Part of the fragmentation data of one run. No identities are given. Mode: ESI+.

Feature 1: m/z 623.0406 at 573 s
Peak m/z: 623.0330,540.0043,477.9849,558.0148,455.9886,393.9706,475.9922,226.9502,413.9806,123.0406,209.0746,351.9578,416.9592,621.3488,621.4537,333.9485,415.9738,269.9356
intensity: 100,97,23,17,12,12,9,9,8,8,8,7,7,6,6,6,6,6

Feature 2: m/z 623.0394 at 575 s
Peak m/z: 540.0042,623.0317,558.0156,477.9894,393.9696,541.0049,123.0406,455.9889,475.9878,413.9747,457.9816,216.9225,331.9470,351.9531,251.1211,395.9691,193.0823,415.9681
intensity: 100,97,28,20,13,10,8,7,7,6,6,6,6,6,5,5,5,5

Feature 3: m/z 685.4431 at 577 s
Peak m/z: 685.4389,237.1085,216.9235,226.9486,123.0419,218.9186,177.0882,251.1210,683.4436,124.0425,179.0652,289.1487,352.7938,307.1536,395.2017,337.1568,683.5203,327.1446
intensity: 100,11,10,10,9,9,8,7,7,7,7,7,7,7,7,6,6,6

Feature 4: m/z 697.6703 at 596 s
Peak m/z: 360.3226,361.3258,237.1094,226.9548,367.1740,223.0923,123.0393,383.1970,165.0511,163.0716,323.1494,265.1001,266.1150,137.0543,379.1800,211.0930,360.1857,360.3940
intensity: 100,19,15,13,8,7,7,7,7,6,6,5,5,5,5,5,5,5

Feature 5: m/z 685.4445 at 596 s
Peak m/z: 685.4362,216.9196,137.0563,226.9546,195.0980,123.0393,237.1077,184.8858,327.1379,683.6318,197.0766,181.0829,281.1307,325.1602,90.9731,682.3482,446.2214,381.1914
intensity: 100,20,17,16,15,14,11,10,10,9,8,8,7,6,6,6,6,5

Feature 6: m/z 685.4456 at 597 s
Peak m/z: 685.4395,216.9224,158.9636,195.0968,683.3577,311.1502,255.1185,237.1069,323.1453,179.0671,197.0746,223.1330,251.0943,309.1760,181.0831,137.0553,179.1042,226.9487
intensity: 100,16,12,11,11,10,10,8,8,7,7,7,7,7,6,6,6,6

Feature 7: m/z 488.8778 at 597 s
Peak m/z: 226.9499,216.9217,158.9614,486.3549,137.0564,283.1105,242.8469,347.2550,360.3327,209.0852,355.1415,181.0847,169.1243,184.8851,218.9209,190.9052,487.2697,284.9057
intensity: 100,64,34,33,30,22,20,19,19,17,17,17,16,16,15,15,15,15

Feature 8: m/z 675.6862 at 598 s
Peak m/z: 338.3423,321.3121,339.3496,123.0404,216.9227,200.9484,137.0582,673.7723,673.5294,349.1583,111.1143,226.9500,181.0820,159.0380,97.1006,121.1005,303.3047,128.1059
intensity: 100,30,21,15,15,15,13,12,11,11,10,10,10,8,8,8,8,8

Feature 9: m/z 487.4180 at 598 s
Peak m/z: 487.4117,485.3552,158.9613,184.8871,209.0778,265.1013,123.0410,226.9509,121.0646,90.9781,159.0387,95.0844,235.1336,153.0474
intensity: 100,16,13,11,9,9,8,8,7,6,6,5,5,5

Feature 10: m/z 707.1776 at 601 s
Peak m/z: 707.1691,226.9510,200.9505,137.0555,123.0394,164.0779,237.1098,216.9265,336.9261,269.1314,282.1006,251.1269,431.3820,519.2863,181.0813,249.1104,309.1601,367.2092
intensity: 100,17,16,12,11,10,9,7,6,5,5,5,5,5,4,4,4,4

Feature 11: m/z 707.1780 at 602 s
Peak m/z: 707.1687,200.9515,226.9482,123.0407,216.9202,197.0798,309.1287,137.0563,381.1878,293.1335,251.1195,365.1972,179.0678,299.0613,663.4476,253.1014,400.7288,312.1472
intensity: 100,11,8,7,6,5,5,4,4,4,4,4,3,3,3,3,3,3

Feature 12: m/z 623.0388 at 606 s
Peak m/z: 623.0323,540.0049,558.0135,393.9705,226.9506,477.9851,415.9666,541.0126,475.9937,237.1067,90.9765,559.0125,413.9782,290.9258,153.0572,455.9856,209.0818,216.9282
intensity: 100,75,16,16,16,14,12,11,10,9,8,8,8,7,7,6,6,6

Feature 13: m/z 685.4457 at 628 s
Peak m/z: 226.9508,216.9233,123.0402,237.1078,90.9789,352.8982,218.9151,249.1105,209.0755,379.1801,137.0571,271.1134,223.0938,683.6284,311.1444,683.5510,158.9612,124.0469
intensity: 100,85,41,38,32,30,29,25,25,20,18,18,17,17,17,17,17,17

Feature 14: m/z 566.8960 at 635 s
Peak m/z: 226.9497,362.9254,158.9643,565.3018,565.3273,294.9354,123.0407,565.2559,90.9753,311.1468,216.9226,237.1131,565.3781,564.3725,251.1250,237.1440,263.1631,435.2345
intensity: 100,19,18,14,13,13,12,11,10,10,9,8,8,7,7,6,6,6

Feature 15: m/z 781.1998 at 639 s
Peak m/z: 216.9228,226.9502,123.0419,253.1021,410.8536,478.8396,399.1974,200.9509,237.1073,381.1908,137.0546,352.8899,383.1638,336.9277,651.3102,779.4226,367.1757,437.2164
intensity: 100,73,49,48,38,36,32,30,29,26,26,25,23,22,22,22,22,21

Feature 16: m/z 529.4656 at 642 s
Peak m/z: 158.9621,200.9499,90.9759,121.0590,226.9485,527.4249,267.1162,191.0290,251.1240,82.9469,137.0555,527.2921,197.0753,216.9168,237.1075,190.9207,235.1255,181.0826
intensity: 100,47,44,29,29,28,23,21,21,21,21,17,17,17,15,14,14,13

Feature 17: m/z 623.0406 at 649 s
Peak m/z: 623.0342,540.0085,226.9500,216.9233,158.9650,123.0381,393.9698,253.0983,477.9854,90.9730,137.0567,475.9926,237.1041,558.0187,164.9210,218.9213,323.1421,175.0344
intensity: 100,89,57,40,27,26,19,19,18,18,17,16,16,16,15,15,15,14

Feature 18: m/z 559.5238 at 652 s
Peak m/z: 226.9498,216.9227,557.4886,158.9625,123.0397,90.9744,218.9163,200.9517,223.0892,237.1093,162.9964,231.0667,279.1204,235.1321,557.2932,445.3719,311.1536,62.9818
intensity: 100,75,49,40,34,21,21,18,16,15,15,13,12,12,11,11,10,10

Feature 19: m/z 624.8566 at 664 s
Peak m/z: 622.0277,623.0300,226.9516,540.0048,216.9228,158.9632,477.9884,475.9917,200.9508,541.0076,558.0166,123.0411,393.9638,295.1544,277.1450,331.9534,478.9895,269.1347
intensity: 100,18,13,11,6,6,6,4,3,3,3,3,3,2,2,2,2,2

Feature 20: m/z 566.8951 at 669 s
Peak m/z: 226.9507,158.9608,565.2919,294.9354,295.1487,362.9216,197.0785,123.0405,211.0925,223.0944,271.1152,293.1360,137.0539,181.0822,267.1154,565.2554,227.9518,310.3110
intensity: 100,17,14,12,12,11,11,11,8,6,6,6,6,6,5,5,5,5

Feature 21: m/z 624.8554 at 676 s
Peak m/z: 622.0276,623.0319,540.0039,226.9522,216.9211,477.9886,90.9745,218.9194,558.0178,158.9648,393.9665,237.1118,331.9575,200.9536,455.9949,121.0615,181.0835,197.0790
intensity: 100,17,12,10,7,5,4,4,3,2,2,2,2,2,2,2,2,2

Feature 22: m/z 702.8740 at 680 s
Peak m/z: 226.9513,671.3792,362.9230,158.9617,672.3869,216.9216,90.9757,123.0438,685.3930,483.2343,645.3630,137.0559,699.5891,430.9134,206.1254,295.1533,699.5049,200.9546
intensity: 100,37,29,26,18,13,12,12,11,11,9,9,9,9,8,7,7,7

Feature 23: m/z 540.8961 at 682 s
Peak m/z: 200.9516,336.9261,539.2870,226.9505,295.1488,218.9192,216.9195,181.0841,123.0397,237.1130,538.2715,253.1016,265.1046,239.0910,295.1116,311.1460,221.0763,223.0895
intensity: 100,32,25,23,21,17,13,12,12,12,12,11,11,10,10,10,9,9

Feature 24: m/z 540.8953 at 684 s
Peak m/z: 200.9507,539.2754,336.9318,216.9233,195.0952,123.0409,226.9521,165.0535,237.1052,208.8906,181.0840,223.0934,539.3167,309.1707,193.0788,218.9191,253.1030,83.0590
intensity: 100,23,20,19,19,15,15,14,14,13,12,11,11,10,10,10,9,8

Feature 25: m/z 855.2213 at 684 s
Peak m/z: 855.2098,226.9488,181.0840,218.9165,446.8998,237.1088,253.1014,420.8728,851.7285,852.8364,235.0913,514.9009,268.9330,425.2054,195.0996,197.0776,362.9193,90.9739
intensity: 100,31,9,9,8,8,8,8,7,7,7,7,6,6,6,6,6,6

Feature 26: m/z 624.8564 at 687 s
Peak m/z: 622.0281,226.9500,623.0345,158.9625,540.0094,216.9200,90.9756,477.9870,200.9493,393.9781,197.0798,541.0079,195.0969,193.0824,415.9727,121.0615,323.1436,623.3441
intensity: 100,15,15,10,10,7,5,5,4,4,4,3,3,3,3,2,2,2

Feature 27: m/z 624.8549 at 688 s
Peak m/z: 622.0278,226.9491,540.0049,623.0284,158.9625,216.9244,237.1096,90.9757,200.9509,477.9872,558.0158,455.9947,218.9178,541.0088,193.0771,351.9641,123.0396,182.0885
intensity: 100,18,16,15,5,5,5,5,4,4,3,3,3,3,2,2,2,2

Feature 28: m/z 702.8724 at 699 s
Peak m/z: 226.9511,158.9623,216.9210,362.9276,90.9790,200.9538,237.1078,699.6204,430.9229,137.0562,181.0817,197.0731,700.5748,629.5555,195.1016,699.4824,123.0427,132.9857
intensity: 100,25,24,16,13,13,10,9,9,8,8,8,8,8,7,6,6,6

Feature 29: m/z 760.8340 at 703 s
Peak m/z: 226.9504,216.9203,352.8975,218.9200,158.9633,123.0431,362.9252,422.8860,420.8843,209.0780,430.9169,757.3749,200.9498,195.0966,253.1071,295.1487,757.6766,354.8992
intensity: 100,59,24,24,22,19,16,14,13,12,11,11,10,10,9,9,9,8

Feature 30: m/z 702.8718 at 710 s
Peak m/z: 226.9496,362.9268,158.9650,123.0400,251.1249,700.6293,430.9098,211.0882,216.9230,195.0968,209.0757,699.3444,437.2123,267.1119,295.1501,699.6469,104.9916,266.1479
intensity: 100,17,13,12,8,8,7,7,7,6,6,6,6,6,5,5,5,5

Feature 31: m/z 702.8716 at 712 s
Peak m/z: 226.9503,158.9638,216.9198,123.0409,362.9224,267.1170,221.1170,90.9763,181.0808,294.9398,253.1027,209.0774,200.9496,227.9525,292.1645,137.0586,641.5425,699.6050
intensity: 100,15,13,10,9,7,7,7,5,5,5,5,4,4,4,4,4,4

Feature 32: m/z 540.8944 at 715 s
Peak m/z: 200.9494,237.1089,336.9240,539.2762,123.0391,295.1557,538.2646,226.9500,197.0744,209.0787,216.9225,193.0805,195.0972,307.1556,251.1242,404.9153,279.1167,335.1830
intensity: 100,23,23,19,13,12,11,9,9,8,8,8,7,7,7,7,5,5

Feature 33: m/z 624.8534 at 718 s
Peak m/z: 622.0294,226.9506,623.0330,158.9637,540.0062,216.9216,558.0138,90.9751,123.0406,477.9874,179.0654,218.9188,200.9510,352.9046,175.0326,192.1029,351.1446,541.0063
intensity: 100,20,20,9,8,8,6,5,5,4,4,4,3,2,2,2,2,2

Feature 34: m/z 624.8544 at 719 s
Peak m/z: 622.0286,623.0286,226.9515,216.9228,540.0096,123.0411,158.9631,200.9527,90.9766,558.0156,197.0760,455.9822,621.4047,323.1474,413.9758,621.3026,477.9810,339.1357
intensity: 100,20,13,11,9,6,5,4,4,3,3,3,3,3,3,2,2,2

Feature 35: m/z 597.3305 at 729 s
Peak m/z: 200.9509,158.9636,123.0397,237.1073,90.9757,195.0994,351.1747,226.9505,190.9221,311.1484,191.0681,595.3193,181.0814,295.1457,124.0467,267.1175,349.1523,169.0411
intensity: 100,27,21,19,15,13,12,12,12,10,9,9,8,8,7,7,7,7

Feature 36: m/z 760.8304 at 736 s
Peak m/z: 226.9498,216.9201,352.8967,362.9309,420.8906,218.9198,354.8948,158.9633,284.9070,430.9152,294.9290,757.6465,757.4477,223.0946,177.0836,267.1195,311.1379,197.0785
intensity: 100,31,25,24,22,21,16,13,11,10,10,8,7,7,7,7,7,6

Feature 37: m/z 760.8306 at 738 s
Peak m/z: 226.9504,216.9226,420.8862,352.8970,354.8896,430.9098,362.9181,218.9218,158.9628,757.3623,253.1020,165.0496,200.9557,294.9355,137.0507,90.9754,80.9477,358.9773
intensity: 100,27,26,26,12,11,11,10,10,9,8,7,7,7,6,6,6,6

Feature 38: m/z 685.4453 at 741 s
Peak m/z: 685.4396,226.9495,216.9219,683.6317,123.0397,237.1103,206.8939,158.9641,197.0775,200.9538,233.1161,90.9759,195.0984,218.9186,309.1535,137.0565,193.0797,284.9032
intensity: 100,58,49,15,15,14,14,13,12,11,9,9,9,9,8,8,8,7

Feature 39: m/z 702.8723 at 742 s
Peak m/z: 226.9511,158.9634,123.0423,90.9748,362.9325,137.0591,699.6310,294.9409,200.9530,267.1176,181.0809,216.9243,195.1006,700.6453,251.0867,197.0791,239.1254,281.1338
intensity: 100,14,11,9,9,8,7,7,6,6,5,5,4,4,4,4,4,4

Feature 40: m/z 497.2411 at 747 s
Peak m/z: 158.9638,226.9500,90.9751,181.0838,195.0620,123.0430,307.1525,195.0975,209.0786,223.0926,311.1544,163.0706,197.0799,495.2850,254.1441,318.7968,149.1024,177.0909
intensity: 100,79,57,19,12,11,10,10,9,8,8,8,8,8,8,7,7,6

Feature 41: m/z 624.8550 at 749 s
Peak m/z: 622.0298,226.9510,623.0326,540.0076,216.9217,158.9622,90.9772,558.0179,123.0404,221.1145,477.9786,200.9524,237.1088,235.1296,352.8965,193.0838,475.9954,455.9899
intensity: 100,15,15,11,10,6,5,5,3,3,3,3,2,2,2,2,2,2

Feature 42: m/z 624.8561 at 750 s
Peak m/z: 622.0297,226.9509,623.0336,216.9213,540.0012,477.9854,158.9601,218.9187,200.9514,195.0990,558.0135,123.0391,413.9808,265.0984,207.1055,253.1094,80.9464,455.9895
intensity: 100,25,22,12,9,6,5,4,4,3,3,3,3,2,2,2,2,2

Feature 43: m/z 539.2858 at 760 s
Peak m/z: 200.9509,123.0391,537.2524,64.9774,256.2645,311.2930,158.9631,226.9523,90.9769,264.2661,179.0690,267.1247,195.0984,137.0584,193.0854,177.0896,251.1243,235.1295
intensity: 100,29,22,16,15,14,12,11,11,11,11,11,10,10,10,9,8,8

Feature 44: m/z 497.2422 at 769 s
Peak m/z: 90.9755,158.9636,226.9509,123.0399,295.1528,137.0565,251.1229,237.1071,132.9846,209.0788,179.0618,221.1158,380.1764,267.1266,309.1345,249.1408,83.0590,235.1180
intensity: 100,87,60,22,13,12,11,10,10,10,9,8,7,6,6,6,5,5

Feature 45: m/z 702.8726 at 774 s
Peak m/z: 226.9493,362.9245,158.9626,430.9137,227.9528,200.9489,90.9758,123.0398,699.6262,193.0842,378.9047,181.0854,216.9258,292.9030,409.2203,165.0480,209.0752,700.6298
intensity: 100,17,11,7,7,7,6,6,5,4,4,4,3,3,3,3,3,3

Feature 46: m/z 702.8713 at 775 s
Peak m/z: 226.9501,158.9645,362.9269,430.9167,123.0418,90.9743,237.1124,699.6404,200.9511,295.1501,327.1427,294.9404,700.6372,137.0550,641.5947,699.5180,351.1744,367.2098
intensity: 100,23,15,8,7,7,7,6,6,6,5,5,4,4,4,3,3,3

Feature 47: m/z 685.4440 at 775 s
Peak m/z: 685.4345,216.9202,226.9502,218.9188,158.9631,181.0845,683.3333,195.0911,253.1418,383.1714,683.6564,209.0769,325.2038,90.9774,200.9538,295.1490,80.9467,221.1139
intensity: 100,57,55,19,17,10,9,9,9,9,8,8,8,8,8,8,8,8

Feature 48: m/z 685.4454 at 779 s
Peak m/z: 685.4376,226.9498,216.9214,200.9523,90.9748,158.9627,352.8943,123.0426,683.6285,235.1299,179.0638,294.9373,197.0788,218.9203,293.1698,80.9470,387.2000,164.0802
intensity: 100,25,21,5,4,4,4,3,3,3,3,2,2,2,2,2,2,2

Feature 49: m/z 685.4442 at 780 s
Peak m/z: 685.4385,216.9210,226.9503,683.6356,158.9631,90.9772,218.9193,179.0661,200.9524,193.0838,206.8947,263.1602,123.0422,295.1532,197.0755,327.1431,682.1226,181.0835
intensity: 100,13,13,5,3,3,3,3,3,2,2,2,2,2,2,2,2,2

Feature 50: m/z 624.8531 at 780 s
Peak m/z: 622.0283,226.9494,216.9231,623.0333,540.0063,123.0413,158.9631,90.9764,477.9932,475.9944,558.0152,393.9682,218.9223,541.0114,251.1223,121.0645,271.1177,352.8956
intensity: 100,18,16,16,10,7,6,5,5,4,4,3,3,3,3,2,2,2

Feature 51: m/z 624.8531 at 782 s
Peak m/z: 622.0317,623.0356,226.9509,216.9209,540.0103,477.9881,558.0187,158.9632,352.8957,413.9750,541.0058,123.0419,138.0671,475.9889,200.9547,321.1370,90.9776,218.9149
intensity: 100,20,19,14,9,7,5,5,3,3,3,3,3,3,2,2,2,2

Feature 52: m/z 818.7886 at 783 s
Peak m/z: 226.9507,420.8843,685.4381,216.9232,158.9628,430.9163,362.9262,352.9000,488.8763,200.9522,90.9758,556.8611,410.8582,686.4373,336.9263,546.8303,412.8511,478.8429
intensity: 100,37,35,30,23,22,20,19,17,17,15,15,15,13,11,10,10,10

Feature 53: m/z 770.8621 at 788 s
Peak m/z: 226.9513,362.9245,430.9133,294.9399,158.9633,227.9538,90.9757,498.9004,566.8932,363.9310,462.8822,427.8739,200.9492,218.9139,216.9242,209.1086,394.8985,193.0848
intensity: 100,50,34,9,8,7,5,5,4,4,2,2,2,2,2,2,2,2

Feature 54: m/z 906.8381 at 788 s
Peak m/z: 430.9156,226.9500,362.9247,498.8970,566.8924,431.9166,634.8798,158.9631,702.8679,294.9364,404.9133,352.9028,218.9159,216.9205,228.9480,363.9268,378.9134,502.9407
intensity: 100,80,79,27,23,15,11,10,7,7,7,6,6,6,6,5,5,5

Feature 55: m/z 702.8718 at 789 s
Peak m/z: 226.9510,362.9256,158.9621,430.9104,90.9762,294.9380,498.8974,227.9539,200.9521,368.8969
intensity: 100,18,16,8,7,6,2,2,2,1

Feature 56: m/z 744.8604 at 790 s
Peak m/z: 200.9524,336.9275,404.9135,226.9509,83.0599,472.8979,158.9630,540.8902,362.9228,337.9300,430.9077,201.9568,514.8983,216.9261,386.8560,268.9408,202.9558,333.0702
intensity: 100,97,47,35,22,22,11,10,9,8,6,6,6,5,4,4,4,4

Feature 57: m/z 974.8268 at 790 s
Peak m/z: 430.9130,226.9499,566.8889,498.9005,362.9245,634.8801,702.8672,770.8459,294.9411,158.9616,838.8368,567.8886,568.9001,431.9083,227.9534,504.8547,703.8423,309.1281
intensity: 100,55,48,33,32,17,16,11,9,9,9,6,5,4,4,4,4,3

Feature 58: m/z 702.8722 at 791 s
Peak m/z: 226.9510,362.9251,158.9622,430.9149,294.9374,227.9535,90.9749,228.9526,498.9057,200.9519
intensity: 100,21,11,9,7,5,4,2,2,1

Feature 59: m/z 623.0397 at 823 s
Peak m/z: 623.0330,540.0066,477.9887,558.0178,475.9936,393.9709,455.9864,413.9769,415.9720,541.0126,331.9532,289.9425,457.9879,351.9595,290.9292
intensity: 100,96,34,33,22,18,13,12,11,10,10,5,5,5,4

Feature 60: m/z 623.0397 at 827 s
Peak m/z: 623.0317,540.0049,477.9897,558.0153,475.9933,393.9709,415.9709,455.9894,413.9761,541.0068,331.9518,457.9832,351.9584,289.9441
intensity: 100,76,30,23,16,14,13,13,10,9,9,5,5,4

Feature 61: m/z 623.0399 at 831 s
Peak m/z: 623.0323,540.0058,477.9903,558.0173,475.9915,455.9871,393.9712,415.9721,413.9754,541.0078,331.9529,395.9661,478.9859,351.9614,457.9794,353.9542,289.9457
intensity: 100,99,33,30,20,18,15,15,14,8,8,6,6,5,5,4,4

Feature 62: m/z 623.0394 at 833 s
Peak m/z: 623.0317,540.0059,477.9895,558.0159,475.9939,393.9692,455.9860,415.9742,541.0067,413.9735,331.9550,289.9443,351.9568
intensity: 100,87,30,26,19,15,14,10,10,8,6,5,4

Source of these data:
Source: Homo sapiens
Instrument: maXis
Sample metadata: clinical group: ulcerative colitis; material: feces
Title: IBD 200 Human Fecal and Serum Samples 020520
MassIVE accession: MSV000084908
